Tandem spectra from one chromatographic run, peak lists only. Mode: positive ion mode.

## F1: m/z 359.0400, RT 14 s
- 359.042;100
- 269.045;17
- 255.031;14
- 301.034;9
- 199.988;7
- 257.050;6
- 204.021;5
- 270.050;5
- 96.920;5
- 80.946;4
- 271.069;4
- 161.042;4
- 112.893;3
- 134.018;3

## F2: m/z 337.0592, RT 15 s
- 337.060;100
- 204.022;11
- 279.054;10
- 203.074;5
- 233.050;5
- 219.020;3
- 247.058;2
- 217.054;2
- 178.005;2
- 221.090;2
- 82.943;2
- 162.053;2
- 96.918;1
- 132.002;1

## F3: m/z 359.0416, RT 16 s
- 359.042;100
- 269.046;20
- 301.034;8
- 199.989;5
- 255.030;5
- 287.061;4
- 204.023;3
- 315.052;3
- 302.039;3
- 132.002;2
- 270.054;2
- 257.044;2
- 146.017;2
- 120.005;2

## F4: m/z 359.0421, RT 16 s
- 359.043;100
- 269.045;21
- 301.039;12
- 255.027;7
- 199.991;4
- 315.052;4
- 204.025;3
- 269.011;3
- 257.054;3
- 177.019;3
- 287.056;3
- 162.053;3
- 175.044;2
- 271.057;2

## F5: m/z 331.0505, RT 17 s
- 331.049;100
- 225.051;15
- 287.052;13
- 269.038;8
- 243.063;6
- 261.072;6
- 305.063;6
- 180.906;5
- 203.051;5
- 137.007;5
- 289.056;4
- 152.023;4
- 185.052;4
- 191.044;4

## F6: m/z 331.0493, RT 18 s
- 331.054;100
- 287.053;16
- 305.064;15
- 225.051;12
- 203.052;10
- 243.058;8
- 261.077;7
- 269.045;7
- 181.065;6
- 201.057;6
- 125.105;6
- 200.077;6
- 172.979;5
- 259.314;4

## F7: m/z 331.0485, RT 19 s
- 331.052;100
- 225.048;22
- 287.052;21
- 207.043;16
- 269.042;15
- 305.064;12
- 199.072;10
- 261.068;8
- 243.066;8
- 270.997;7
- 149.067;7
- 132.994;6
- 217.088;6
- 310.067;6

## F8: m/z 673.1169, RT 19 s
- 673.120;100
- 337.061;74
- 315.078;64
- 381.030;24
- 454.956;13
- 382.035;7
- 279.057;6
- 338.059;6
- 316.079;5
- 396.989;5
- 460.974;5
- 671.090;5
- 460.956;5
- 375.005;5

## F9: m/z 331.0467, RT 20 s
- 331.050;100
- 305.064;34
- 287.051;17
- 207.040;15
- 261.077;12
- 243.066;10
- 269.041;8
- 225.055;7
- 164.022;6
- 233.073;6
- 167.013;5
- 226.060;5
- 306.067;5
- 227.038;5

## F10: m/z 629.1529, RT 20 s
- 337.061;100
- 315.078;14
- 629.150;10
- 338.062;7
- 279.056;3
- 203.073;2

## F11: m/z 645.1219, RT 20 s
- 353.033;100
- 645.118;43
- 371.035;17
- 354.028;15
- 315.074;14
- 375.005;9
- 355.029;8
- 381.024;8
- 359.036;7
- 382.019;7
- 308.072;6
- 331.047;6
- 490.446;5
- 642.883;5

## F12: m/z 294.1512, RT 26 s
- 160.058;100
- 132.064;35
- 161.062;10
- 276.140;5
- 134.043;4
- 247.090;3
- 133.067;3
- 114.053;2
- 248.089;2

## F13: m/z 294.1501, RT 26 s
- 160.059;100
- 132.064;30
- 161.063;7
- 276.141;7
- 247.087;2
- 114.052;2
- 88.038;2

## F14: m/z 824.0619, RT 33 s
- 644.010;100
- 203.049;16
- 654.850;14
- 645.012;11
- 755.361;11
- 561.923;10
- 642.265;10
- 689.074;10
- 788.168;9
- 376.797;8
- 528.888;8
- 608.011;8
- 762.406;8
- 622.011;8

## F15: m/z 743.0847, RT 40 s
- 644.006;100
- 122.060;16
- 558.014;15
- 645.010;14
- 622.890;13
- 590.900;10
- 722.571;10
- 602.010;10
- 281.050;10
- 642.012;10
- 383.020;9
- 350.059;9
- 447.887;9
- 474.954;9

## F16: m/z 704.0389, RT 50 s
- 644.009;100
- 645.025;22
- 446.940;5
- 135.005;5
- 594.828;4
- 695.007;4
- 593.670;4
- 492.777;4
- 430.853;4
- 564.852;4
- 685.959;4
- 375.960;3
- 462.787;3
- 555.954;3

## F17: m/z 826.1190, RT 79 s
- 622.031;100
- 205.093;29
- 188.071;27
- 540.005;17
- 623.032;14
- 206.099;9
- 754.991;9
- 621.760;9
- 695.948;8
- 671.098;8
- 664.768;7
- 706.694;7
- 785.053;7
- 268.933;7

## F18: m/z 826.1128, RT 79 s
- 622.031;100
- 188.070;20
- 205.098;16
- 623.036;10
- 351.951;7
- 390.899;6
- 646.924;6
- 415.974;5
- 472.372;5
- 205.065;5
- 249.061;5
- 727.115;5
- 767.102;5
- 625.107;5

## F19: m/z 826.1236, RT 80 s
- 622.028;100
- 188.070;27
- 623.039;16
- 205.096;11
- 146.062;9
- 585.038;7
- 249.056;5
- 576.839;4
- 473.162;4
- 736.070;4
- 801.963;4
- 269.972;4
- 626.152;4
- 707.990;4

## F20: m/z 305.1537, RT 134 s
- 305.156;100
- 229.797;13
- 79.052;8
- 82.944;7
- 158.966;6
- 222.896;3
- 263.900;3

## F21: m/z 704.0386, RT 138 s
- 644.018;100
- 645.014;21
- 646.010;6
- 582.929;6
- 697.328;6
- 537.917;5
- 520.856;5
- 362.970;5
- 163.036;5
- 457.038;5
- 327.010;4
- 488.949;4
- 538.314;4
- 546.798;4

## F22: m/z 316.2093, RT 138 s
- 316.212;100
- 102.089;26
- 123.112;6
- 124.023;6
- 232.931;5
- 189.051;4

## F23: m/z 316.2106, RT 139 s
- 316.210;100
- 274.918;14
- 261.736;11
- 204.932;11
- 120.988;10
- 184.167;10
- 149.058;9
- 243.946;9
- 230.875;8
- 102.076;6
- 205.031;5
- 214.998;5

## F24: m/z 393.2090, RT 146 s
- 393.209;100
- 80.948;10
- 82.943;6
- 120.983;6
- 243.069;6
- 324.985;6
- 154.084;6
- 276.971;5
- 196.854;5
- 317.988;5
- 391.086;4
- 255.119;4
- 209.008;3
- 337.095;3

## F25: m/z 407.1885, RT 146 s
- 407.186;100
- 288.212;12
- 175.117;11
- 401.700;10
- 385.867;10
- 340.877;8
- 86.107;7
- 130.061;7
- 186.935;6
- 190.885;6
- 371.105;6
- 133.026;5
- 160.922;4
- 222.118;4

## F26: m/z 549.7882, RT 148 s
- 549.787;100
- 296.151;18
- 324.140;9
- 110.069;9
- 175.124;5
- 509.250;5
- 316.165;4
- 251.129;3
- 83.020;3
- 296.095;3
- 170.058;3
- 256.087;3
- 271.179;3
- 288.121;3

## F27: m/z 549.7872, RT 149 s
- 549.787;100
- 110.071;15
- 296.148;9
- 357.136;5
- 171.060;5
- 490.990;5
- 245.146;4
- 344.997;4
- 386.134;4
- 132.076;4
- 175.125;4
- 377.157;4
- 270.117;4
- 493.921;4

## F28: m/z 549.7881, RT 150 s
- 549.787;100
- 296.146;16
- 306.125;10
- 474.985;10
- 270.892;10
- 510.003;10
- 250.924;9
- 224.121;9
- 406.960;9
- 244.959;8
- 334.127;8
- 110.071;8
- 481.265;8
- 316.123;7

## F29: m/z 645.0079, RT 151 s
- 645.014;100
- 643.366;27
- 173.093;24
- 348.913;23
- 354.931;22
- 468.810;22
- 502.968;22
- 525.036;19
- 613.125;19
- 542.756;18
- 642.881;18
- 375.044;17
- 227.064;15
- 544.802;14

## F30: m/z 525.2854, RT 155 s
- 525.284;100
- 484.762;8
- 83.016;8
- 429.018;7
- 169.202;7
- 386.905;7
- 213.962;5
- 312.988;5
- 350.959;5
- 209.804;5
- 368.946;5
- 522.348;5
- 263.128;4
- 481.972;4

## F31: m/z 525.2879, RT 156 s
- 525.283;100
- 378.903;14
- 468.139;12
- 360.881;10
- 498.273;10
- 356.926;10
- 143.054;9
- 266.008;9
- 351.035;9
- 491.041;9
- 195.133;7
- 420.824;7
- 277.118;7
- 351.014;7

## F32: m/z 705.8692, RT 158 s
- 644.011;100
- 645.008;15
- 594.984;15
- 243.048;10
- 464.905;10
- 594.301;10
- 622.826;9
- 531.282;9
- 173.122;9
- 201.125;8
- 491.278;8
- 585.935;8
- 301.190;8
- 560.690;8

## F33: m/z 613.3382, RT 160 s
- 613.344;100
- 519.227;10
- 399.253;9
- 230.010;8
- 382.864;7
- 268.141;7
- 494.888;6
- 539.152;6
- 368.865;6
- 433.102;6
- 433.170;6
- 522.902;5
- 492.916;5
- 582.955;5

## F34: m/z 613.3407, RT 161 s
- 613.344;100
- 218.919;10
- 177.080;10
- 143.047;9
- 298.053;9
- 511.171;8
- 300.114;8
- 503.843;8
- 422.131;7
- 402.815;7
- 420.764;6
- 583.845;6
- 484.918;6
- 554.043;5

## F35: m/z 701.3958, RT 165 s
- 644.011;100
- 701.397;38
- 645.016;13
- 83.022;12
- 593.990;5
- 504.505;5
- 640.996;5
- 552.044;4
- 530.437;4
- 601.154;4
- 593.431;4
- 373.895;4
- 684.284;4
- 536.836;4

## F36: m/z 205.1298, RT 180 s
- 205.128;100
- 178.118;58
- 196.133;18
- 163.122;10
- 144.991;6
- 163.002;5
- 152.826;4
- 132.136;3
- 153.123;3

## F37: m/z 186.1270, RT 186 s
- 163.114;100
- 127.090;37
- 145.103;34
- 144.990;19
- 181.131;14
- 76.025;10
- 145.926;8
- 164.116;8
- 75.023;8
- 143.971;8
- 84.944;8
- 135.000;7
- 157.139;7
- 98.960;6

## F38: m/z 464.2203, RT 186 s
- 464.221;100
- 297.121;24
- 224.130;18
- 219.867;15
- 246.034;14
- 289.167;13
- 331.166;13
- 405.191;13
- 288.154;12
- 227.116;12
- 343.954;12
- 319.238;11
- 204.081;11
- 215.135;11

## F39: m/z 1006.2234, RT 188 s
- 644.003;100
- 216.930;14
- 274.090;14
- 645.007;13
- 156.984;13
- 318.917;12
- 900.427;12
- 385.232;11
- 617.070;11
- 401.167;11
- 274.143;10
- 869.780;10
- 899.850;10
- 811.040;9

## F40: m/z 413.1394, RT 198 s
- 142.938;100
- 160.945;21
- 357.204;12
- 312.976;8
- 210.109;8
- 340.680;7
- 337.023;7
- 253.172;7
- 371.664;7
- 292.864;6
- 230.853;5
- 223.122;5
- 352.168;4
- 411.233;4

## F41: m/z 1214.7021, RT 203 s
- 274.090;100
- 204.083;33
- 292.102;23
- 1179.481;18
- 161.093;17
- 1212.986;16
- 964.024;15
- 1210.690;14
- 658.261;14
- 864.816;14
- 186.074;12
- 1212.654;12
- 1099.629;12
- 217.080;12

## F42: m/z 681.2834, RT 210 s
- 429.166;100
- 299.135;56
- 300.142;33
- 430.175;24
- 285.120;15
- 650.285;14
- 161.021;14
- 577.808;13
- 294.097;13
- 488.833;12
- 188.026;11
- 594.981;11
- 456.867;10
- 280.830;10

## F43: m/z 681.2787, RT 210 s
- 429.163;100
- 299.142;73
- 681.279;26
- 369.141;25
- 430.166;23
- 649.251;21
- 175.032;15
- 300.145;12
- 596.953;10
- 482.194;10
- 495.756;9
- 554.790;9
- 650.254;9
- 271.207;9

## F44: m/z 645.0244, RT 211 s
- 483.032;100
- 376.917;75
- 388.851;73
- 467.379;69
- 643.469;63
- 542.966;59
- 583.012;59
- 627.177;57
- 390.889;55
- 606.261;55
- 503.067;53
- 115.017;49
- 230.093;49
- 603.072;47

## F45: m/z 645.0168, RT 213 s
- 506.084;100
- 548.235;98
- 609.006;98
- 645.018;93
- 379.055;84
- 422.681;84
- 583.027;81
- 120.991;70
- 494.973;70
- 520.872;67
- 559.936;67
- 490.923;60
- 221.137;58
- 80.947;53

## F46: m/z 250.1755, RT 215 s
- 250.176;100
- 190.846;11
- 224.942;11
- 194.052;8
- 80.946;6
- 231.201;5
- 133.981;4

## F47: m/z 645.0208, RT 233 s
- 296.880;100
- 645.016;85
- 585.030;64
- 99.985;61
- 386.280;61
- 183.065;59
- 423.848;58
- 379.011;56
- 341.102;49
- 586.348;49
- 623.171;49
- 453.829;46
- 476.277;46
- 107.964;44

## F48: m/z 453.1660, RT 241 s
- 453.166;100
- 451.281;12
- 159.010;11
- 361.132;11
- 347.179;11
- 359.934;10
- 354.024;9
- 206.879;6
- 317.160;6
- 338.194;6

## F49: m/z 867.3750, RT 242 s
- 453.166;100
- 454.168;21
- 455.168;13
- 437.191;9
- 858.800;4
- 558.119;3
- 688.869;3
- 550.962;3
- 557.368;3
- 135.000;3
- 456.186;2
- 810.939;2
- 80.946;2
- 170.057;2

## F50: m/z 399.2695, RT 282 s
- 399.272;100
- 81.025;12
- 337.070;6
- 227.128;6
- 357.241;6
- 341.195;6
- 339.345;5
- 87.044;4
- 397.312;4
- 196.857;4
- 335.065;4
- 337.179;4
- 335.272;4
- 339.211;4

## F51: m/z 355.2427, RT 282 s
- 355.243;100
- 132.089;19
- 331.304;19
- 313.287;16
- 101.055;14
- 333.301;11
- 75.026;11
- 131.084;11
- 99.067;9
- 257.109;9
- 338.337;9
- 353.309;9
- 77.005;9
- 85.100;9

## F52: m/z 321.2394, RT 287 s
- 321.238;100
- 236.172;14
- 184.883;9
- 273.953;9
- 148.101;8
- 207.925;8
- 313.167;6
- 319.228;6
- 266.010;5

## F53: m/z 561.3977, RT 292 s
- 561.398;100
- 559.391;13
- 109.096;12
- 280.895;10
- 419.000;10
- 315.176;9
- 166.089;8
- 310.310;8
- 398.741;8
- 263.193;8
- 370.919;8
- 439.242;8
- 559.354;7
- 249.910;7

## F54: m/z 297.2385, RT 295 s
- 297.239;100
- 124.124;8
- 155.142;6
- 81.071;6
- 93.070;6
- 125.985;6
- 245.230;6
- 97.024;5
- 161.016;5
- 263.232;5
- 95.082;4
- 281.176;4

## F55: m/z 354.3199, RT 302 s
- 331.300;100
- 354.315;72
- 313.284;51
- 314.293;18
- 332.313;14
- 294.263;13
- 352.318;13
- 147.088;12
- 79.019;12
- 80.950;12
- 113.062;12
- 149.097;11
- 86.104;11
- 93.037;10

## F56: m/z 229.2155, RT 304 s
- 229.213;100
- 85.098;15
- 178.914;11
- 89.063;9
- 187.976;8
- 117.092;7
- 186.091;7
- 110.103;7
- 97.062;7
- 103.074;6
- 157.126;5
- 166.959;4

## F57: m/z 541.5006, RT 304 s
- 541.502;100
- 483.241;6
- 330.734;6
- 420.221;6
- 481.215;5
- 481.312;5
- 331.264;5
- 525.472;5
- 175.992;4
- 341.125;4
- 313.286;4
- 318.207;4
- 206.945;4
- 327.179;4

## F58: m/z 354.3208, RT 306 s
- 331.302;100
- 354.320;47
- 113.076;32
- 99.059;29
- 313.293;28
- 117.074;25
- 147.081;22
- 95.016;21
- 127.091;20
- 332.307;19
- 147.057;16
- 131.088;13
- 83.021;10
- 252.274;10

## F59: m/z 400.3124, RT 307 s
- 400.308;100
- 343.216;63
- 80.946;29
- 241.074;25
- 345.221;25
- 312.293;23
- 344.229;23
- 380.305;23
- 384.331;22
- 271.154;18
- 398.455;16
- 311.293;12
- 282.273;12

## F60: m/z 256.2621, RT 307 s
- 256.260;100
- 111.022;8
- 83.085;7
- 116.107;6
- 217.134;6
- 239.237;6
- 237.204;6
- 170.981;5
- 158.914;5
- 89.078;5
- 214.219;5
- 189.998;3

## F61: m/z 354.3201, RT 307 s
- 331.304;100
- 354.317;55
- 113.076;35
- 315.288;29
- 283.111;25
- 295.270;24
- 239.165;23
- 240.852;22
- 251.992;22
- 228.135;22
- 158.991;21
- 226.953;21
- 227.125;20
- 131.090;20

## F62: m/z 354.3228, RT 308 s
- 331.302;100
- 354.319;55
- 313.291;50
- 99.059;21
- 113.076;21
- 333.307;21
- 332.305;19
- 338.350;18
- 349.311;17
- 267.251;16
- 80.022;13
- 79.023;12
- 112.062;12
- 169.138;12

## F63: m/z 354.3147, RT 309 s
- 331.303;100
- 354.319;52
- 349.316;28
- 113.074;16
- 131.093;15
- 338.344;15
- 127.100;14
- 270.054;14
- 313.287;13
- 332.306;13
- 125.097;12
- 77.007;11
- 114.084;11
- 165.084;10

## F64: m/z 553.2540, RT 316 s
- 553.251;100
- 550.630;20
- 551.635;16
- 300.952;6
- 551.472;6
- 537.501;6
- 121.862;5
- 551.257;5
- 551.059;5
- 490.269;5
- 80.950;5
- 278.888;5
- 111.117;4
- 163.076;4

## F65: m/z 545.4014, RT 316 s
- 545.403;100
- 531.278;15
- 405.206;7
- 428.301;7
- 254.822;6
- 386.807;6
- 448.878;5
- 477.321;5
- 331.303;5
- 543.416;5
- 344.131;5
- 199.147;4
- 369.020;4
- 421.273;4

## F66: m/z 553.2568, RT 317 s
- 553.263;100
- 550.633;29
- 551.626;17
- 123.117;9
- 118.969;8
- 361.798;7
- 391.944;7
- 493.122;7
- 82.943;6
- 495.067;6
- 551.348;6
- 458.023;6
- 207.133;5
- 307.840;5

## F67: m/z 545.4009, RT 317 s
- 545.402;100
- 496.677;11
- 543.591;10
- 509.343;9
- 501.095;8
- 154.047;7
- 314.777;7
- 377.308;7
- 448.800;7
- 543.474;7
- 258.817;7
- 195.098;7
- 250.967;7
- 284.177;7

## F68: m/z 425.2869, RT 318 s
- 425.288;100
- 157.097;9
- 174.919;8
- 115.964;7
- 308.262;7
- 301.289;6
- 315.837;6
- 238.964;5
- 95.084;5
- 305.146;5
- 252.876;4
- 367.945;4
- 210.820;4
- 262.871;4

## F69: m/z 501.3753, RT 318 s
- 501.375;100
- 385.278;11
- 165.090;8
- 499.405;7
- 193.183;6
- 499.298;6
- 455.009;6
- 278.997;5
- 387.141;5
- 184.842;5
- 466.303;4
- 378.831;4
- 318.878;3

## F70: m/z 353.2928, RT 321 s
- 331.301;100
- 313.299;38
- 332.305;17
- 149.100;14
- 131.085;13
- 128.097;10
- 335.664;9
- 99.062;9
- 349.314;9
- 113.079;9
- 351.245;8
- 91.055;8
- 196.866;8
- 147.080;8

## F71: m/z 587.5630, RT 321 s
- 299.144;100
- 197.046;64
- 175.029;63
- 200.863;51
- 225.002;51
- 286.857;51
- 169.123;49
- 287.137;49
- 548.990;48
- 496.267;45
- 567.398;45
- 345.233;42
- 428.198;42
- 529.364;37

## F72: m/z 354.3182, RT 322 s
- 331.300;100
- 313.289;42
- 332.308;26
- 131.086;21
- 295.284;20
- 147.083;16
- 77.004;14
- 115.054;13
- 113.082;9
- 99.061;9
- 290.259;9
- 296.131;9
- 299.182;9
- 349.306;8

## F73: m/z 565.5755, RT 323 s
- 565.571;100
- 282.274;62
- 299.304;45
- 310.305;32
- 563.411;28
- 311.307;20
- 283.289;17
- 327.335;16
- 562.408;15
- 211.120;13
- 309.316;12
- 282.312;11
- 312.319;10
- 387.979;10

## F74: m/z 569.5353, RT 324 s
- 569.537;100
- 566.574;26
- 328.333;15
- 552.518;15
- 311.305;14
- 526.178;13
- 254.815;10
- 505.343;10
- 554.439;10
- 567.434;10
- 181.073;9
- 282.306;9
- 309.340;9
- 553.389;9

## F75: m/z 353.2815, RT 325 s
- 331.303;100
- 313.292;70
- 99.061;42
- 332.303;29
- 113.076;27
- 199.000;19
- 295.275;19
- 189.001;16
- 283.176;15
- 131.085;13
- 328.172;13
- 332.176;13
- 349.290;13
- 77.009;12

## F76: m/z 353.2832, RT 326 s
- 353.279;100
- 331.302;13
- 313.290;4
- 350.308;4
- 351.192;4
- 331.248;3
- 131.087;3
- 351.249;3
- 138.134;2
- 282.196;2
- 158.992;2
- 313.174;2
- 109.102;2
- 263.869;2

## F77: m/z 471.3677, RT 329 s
- 471.365;100
- 419.239;10
- 109.104;9
- 113.066;8
- 345.233;7
- 241.963;7
- 222.114;6
- 303.273;6
- 341.135;6
- 307.094;5
- 369.177;5
- 263.232;5
- 291.237;5
- 333.014;4

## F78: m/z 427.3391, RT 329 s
- 427.339;100
- 80.945;11
- 399.351;9
- 425.286;8
- 357.786;8
- 200.165;8
- 308.991;7
- 311.284;6
- 393.388;6
- 413.343;5
- 237.057;5
- 425.332;5
- 347.317;4
- 380.243;4

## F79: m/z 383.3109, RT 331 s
- 383.314;100
- 381.331;20
- 338.349;12
- 381.289;7
- 196.868;6
- 303.302;6
- 342.864;6
- 123.039;5
- 381.241;5
- 142.111;5
- 139.112;5
- 323.992;5
- 340.331;4
- 191.013;4

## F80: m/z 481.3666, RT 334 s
- 481.363;100
- 479.345;14
- 405.188;9
- 226.943;8
- 206.897;7
- 146.129;7
- 412.788;7
- 479.420;7
- 291.226;6
- 329.785;6
- 368.990;5
- 438.023;4
- 156.948;4
- 216.918;4

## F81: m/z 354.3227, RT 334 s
- 331.301;100
- 117.071;19
- 313.295;18
- 332.302;13
- 85.101;12
- 93.035;10
- 131.084;10
- 77.002;8
- 349.316;8
- 125.129;8
- 149.100;8
- 95.020;7
- 199.191;7
- 101.038;7

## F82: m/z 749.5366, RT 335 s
- 749.539;100
- 709.381;22
- 710.372;12
- 381.306;9
- 713.047;9
- 690.035;8
- 217.127;8
- 587.563;8
- 593.977;8
- 369.896;8
- 689.076;8
- 385.225;7
- 735.392;7
- 647.129;7

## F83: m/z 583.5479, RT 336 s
- 583.545;100
- 565.533;26
- 581.284;13
- 316.162;13
- 226.220;12
- 152.035;12
- 473.293;11
- 581.485;11
- 328.899;11
- 566.567;10
- 107.967;10
- 146.902;10
- 331.251;10
- 565.650;10

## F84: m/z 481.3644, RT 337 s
- 481.364;100
- 479.353;16
- 441.815;8
- 479.272;7
- 310.303;6
- 196.865;6
- 453.740;6
- 198.857;6
- 434.798;6
- 329.243;6
- 299.121;5
- 326.928;5
- 283.267;4
- 419.355;3

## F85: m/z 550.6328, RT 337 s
- 550.628;100
- 370.320;7
- 354.958;7
- 438.198;6
- 547.438;6
- 294.131;6
- 468.159;5
- 362.842;5
- 549.006;5
- 409.373;5
- 481.139;5
- 162.905;4
- 299.286;4
- 362.245;4

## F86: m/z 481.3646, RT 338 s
- 481.365;100
- 479.345;5
- 479.262;5
- 307.868;4
- 422.789;4
- 82.939;4
- 313.276;4
- 437.975;4
- 306.890;4
- 276.910;3
- 360.755;3
- 419.203;3
- 356.033;3
- 226.247;3

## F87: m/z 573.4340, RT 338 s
- 573.434;100
- 313.268;11
- 344.775;9
- 489.086;9
- 343.222;9
- 454.237;9
- 148.975;9
- 318.780;8
- 463.327;8
- 407.862;7
- 333.251;7
- 452.963;7
- 530.401;7
- 314.758;7

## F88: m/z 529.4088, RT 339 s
- 529.409;100
- 527.424;9
- 180.874;5
- 463.846;5
- 267.270;5
- 223.880;4
- 327.188;4
- 265.288;4
- 432.682;4
- 498.151;4
- 168.028;4
- 337.886;3
- 254.238;3
- 251.048;3

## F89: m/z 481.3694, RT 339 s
- 479.278;100
- 479.364;79
- 394.084;71
- 184.882;62
- 326.803;60
- 188.116;59
- 361.249;59
- 329.839;55
- 440.703;53
- 113.128;48
- 478.385;47
- 479.220;47
- 185.887;41
- 225.061;40

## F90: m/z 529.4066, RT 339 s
- 529.406;100
- 491.402;4
- 181.079;4
- 527.352;4
- 503.308;3
- 371.822;3
- 227.122;3
- 282.992;3
- 97.965;3
- 196.861;3
- 401.256;3
- 82.942;3
- 87.995;3
- 241.211;3

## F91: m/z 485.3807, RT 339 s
- 485.379;100
- 283.262;7
- 80.946;6
- 413.373;5
- 334.780;4
- 431.385;4
- 201.149;4
- 228.231;3
- 184.878;3
- 310.841;3
- 417.232;3
- 420.945;3
- 342.764;3
- 422.048;3

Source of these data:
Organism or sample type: Homo sapiens
Acquired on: maXis
Preparation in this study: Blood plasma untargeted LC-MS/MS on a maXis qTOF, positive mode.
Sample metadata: method: LC-MS/MS positive mode maXis; clinical group: after antibiotics; time: 480 min after dosing; treatment: probe drugs (omeprazole, dextromethorphan, caffeine, midazolam); material: blood plasma
Data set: INN - Drug Metabolism Blood
Repository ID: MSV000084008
